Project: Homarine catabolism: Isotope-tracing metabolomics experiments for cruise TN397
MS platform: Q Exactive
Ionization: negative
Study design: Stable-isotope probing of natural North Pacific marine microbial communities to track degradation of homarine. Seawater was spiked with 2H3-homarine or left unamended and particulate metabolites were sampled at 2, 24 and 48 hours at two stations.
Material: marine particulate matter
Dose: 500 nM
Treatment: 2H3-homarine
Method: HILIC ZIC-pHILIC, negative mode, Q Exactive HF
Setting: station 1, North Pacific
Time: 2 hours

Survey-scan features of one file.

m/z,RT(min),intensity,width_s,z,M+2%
496.994,10.86,4.1e4,6,-,-
123.948,10.88,3.0e5,18,-,-
435.489,10.88,8.6e4,13,-,-
410.985,10.88,8.2e4,22,-,-
466.984,10.88,7.7e4,28,-,-
693.337,10.88,5.1e4,12,-,-
465.985,10.89,5.0e4,27,-,-
497.660,10.89,4.6e4,4,-,-
92.024,10.91,3.5e5,5,-,-
498.991,10.91,4.6e4,7,-,-
413.980,10.91,4.0e4,24,-,-
124.050,10.92,1.4e5,5,-,-
110.925,10.94,2.5e5,35,-,-
96.918,10.94,9.4e4,10,-,-
97.018,10.94,7.3e4,15,-,-
118.050,10.94,5.9e4,12,-,-
99.969,10.96,9.1e4,42,-,-
199.004,10.97,1.2e5,10,-,-
126.902,10.97,1.1e5,11,-,-
112.922,10.99,1.9e5,26,-,-
173.046,10.99,6.3e4,10,-,-
114.919,10.99,5.3e4,16,-,-
146.866,11.00,2.2e5,14,-,-
61.001,11.00,1.2e5,6,-,-
148.863,11.00,7.9e4,9,-,-
111.926,11.00,4.2e4,8,-,-
94.924,11.02,4.5e5,41,-,-
144.869,11.02,2.3e5,14,-,-
134.883,11.02,1.7e5,5,-,-
330.919,11.02,1.3e5,5,-,-
126.002,11.02,4.7e4,8,-,-
332.917,11.02,4.6e4,5,-,-
134.894,11.03,5.3e5,7,-,-
209.934,11.03,1.7e5,9,-,-
159.905,11.03,1.6e5,4,-,-
136.891,11.03,1.6e5,8,-,-
92.959,11.03,1.6e5,18,-,-
312.909,11.03,8.4e4,5,-,-
94.956,11.03,8.2e4,11,-,-
288.909,11.03,6.5e4,12,-,-
108.038,11.03,4.6e4,9,-,-
181.965,11.03,4.4e4,6,-,-
122.035,11.05,2.3e5,14,-,-
286.912,11.05,1.3e5,22,-,-
108.936,11.05,1.2e5,8,-,-
132.867,11.05,5.9e4,15,-,-
167.057,11.05,5.6e4,46,-,-
135.894,11.05,5.4e4,10,-,-
139.050,11.05,4.1e4,12,-,-
96.987,11.05,4.0e4,19,-,-
160.062,11.07,7.8e4,9,-,-
100.970,11.07,7.3e4,25,-,-
76.003,11.07,6.0e4,9,-,-
166.062,11.07,5.6e4,35,-,-
164.082,11.07,4.3e4,8,-,-
92.024,11.08,4.9e5,48,-,-
66.009,11.08,1.9e5,9,-,-
74.961,11.08,7.0e4,18,-,-
169.833,11.08,6.4e4,14,-,-
211.912,11.08,5.8e4,7,-,-
214.079,11.08,4.9e4,10,-,-
135.067,11.08,4.4e4,18,-,-
97.020,11.08,4.4e4,22,-,-
167.836,11.10,4.3e4,16,-,-
61.017,11.11,5.4e5,8,-,-
61.027,11.11,9.3e4,11,-,-
154.061,11.13,7.6e4,13,-,-
201.078,11.13,5.9e4,15,-,-
82.960,11.13,4.6e4,30,-,-
113.023,11.13,4.2e4,20,-,-
151.039,11.13,4.0e4,12,-,-
61.001,11.14,3.1e5,9,-,-
100.003,11.14,5.2e4,22,-,-
179.034,11.14,4.2e4,8,-,-
107.037,11.16,5.1e4,25,-,-
212.937,11.16,4.3e4,10,-,-
115.075,11.19,2.8e5,30,-,-
61.004,11.21,6.5e4,8,-,-
215.033,11.21,6.1e4,18,-,-
122.035,11.22,2.2e5,8,-,-
99.019,11.22,1.8e5,49,-,-
76.987,11.22,1.8e5,9,-,-
174.067,11.22,5.1e4,18,-,-
165.040,11.24,9.2e4,9,-,-
95.975,11.25,2.7e5,14,-,-
145.013,11.25,4.7e4,6,-,-
129.018,11.27,4.9e5,11,-,-
85.028,11.27,1.8e5,23,-,-
98.035,11.29,5.3e4,44,-,-
73.016,11.30,5.8e4,17,-,-
165.077,11.30,4.7e4,29,-,-
280.104,11.33,5.2e4,8,-,-
143.070,11.33,4.2e4,16,-,-
134.894,11.35,1.4e5,13,-,-
193.014,11.35,6.2e4,6,-,-
156.980,11.35,4.1e4,6,-,-
61.027,11.36,1.1e5,8,-,-
283.264,11.36,1.0e5,29,-,-
170.996,11.36,6.2e4,95,-,-
92.032,11.36,4.6e4,22,-,-
